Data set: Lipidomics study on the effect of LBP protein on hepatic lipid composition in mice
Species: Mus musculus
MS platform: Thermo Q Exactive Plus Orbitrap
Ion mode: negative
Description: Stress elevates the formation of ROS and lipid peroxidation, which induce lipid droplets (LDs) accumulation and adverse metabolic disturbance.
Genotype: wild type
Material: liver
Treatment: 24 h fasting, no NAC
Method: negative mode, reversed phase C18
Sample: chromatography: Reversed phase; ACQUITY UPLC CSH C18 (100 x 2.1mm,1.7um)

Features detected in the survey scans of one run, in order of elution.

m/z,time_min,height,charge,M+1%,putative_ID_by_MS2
682.636,14.20,4.8e6,1,48,C42H84NO5-
720.652,14.27,2.7e6,1,50,C45H86NO5-
808.614,14.32,6.2e6,-,-,
684.608,14.34,2.0e7,1,48,
711.626,14.34,9.2e6,1,50,
762.623,14.34,7.1e6,1,47,C44H85NNaO7-
694.635,14.36,4.3e8,1,48,C43H84NO5-
648.630,14.36,5.8e6,1,48,
1344.272,14.36,3.1e6,1,97,
809.616,14.40,3.5e6,-,-,
708.651,14.66,9.0e6,1,50,C44H86NO5-
698.623,14.66,2.1e6,-,-,
696.651,14.68,8.9e6,1,48,C43H86NO5-
686.624,14.68,1.9e6,1,50,
1445.949,14.68,1.9e6,1,83,
708.651,14.80,1.7e7,1,47,C44H86NO5-
698.623,14.80,3.9e6,1,46,
725.642,14.80,2.5e6,1,44,
1495.965,14.80,2.0e6,1,98,
822.629,14.80,1.7e6,1,61,
1471.962,14.99,2.9e6,1,88,
1421.949,15.01,1.2e7,1,87,
1447.964,15.08,6.6e7,1,88,
723.479,15.11,4.3e6,2,83,
1469.946,15.11,2.1e6,1,94,
722.667,15.20,1.9e6,1,51,
1473.979,15.22,6.3e6,1,92,
1423.965,15.43,5.0e6,1,81,
1449.978,15.48,3.1e7,1,86,
724.487,15.52,3.8e6,2,85,
1475.995,15.55,5.9e6,1,86,
1452.998,15.82,6.8e6,1,47,
1425.980,15.82,2.6e6,1,82,
1479.014,15.85,2.0e6,1,48,
725.494,15.89,2.8e6,2,80,
231.931,15.99,5.7e6,-,-,
954.851,16.50,2.2e6,1,70,
766.540,16.71,7.0e6,1,46,
802.561,16.71,6.9e6,1,48,
762.509,16.71,5.5e6,1,48,C43H74NO8P [M-H]-
826.561,16.71,4.7e6,1,51,
850.561,16.71,4.0e6,1,54,PC 38:6; C46H80NO8P [M+HCOO]-
804.574,16.71,3.1e6,1,41,
790.540,16.71,3.0e6,1,49,
830.592,16.71,2.4e6,1,48,PC 36:2; C44H84NO8P [M+HCOO]-
692.620,16.71,2.1e6,1,45,
854.592,16.71,2.0e6,1,51,PC 38:4; C46H84NO8P [M+HCOO]-
742.540,16.71,1.9e6,1,45,
930.851,16.78,2.3e6,1,68,
956.866,16.78,1.7e6,1,66,
932.867,17.09,2.1e6,1,65,
248.973,19.45,2.2e6,-,-,
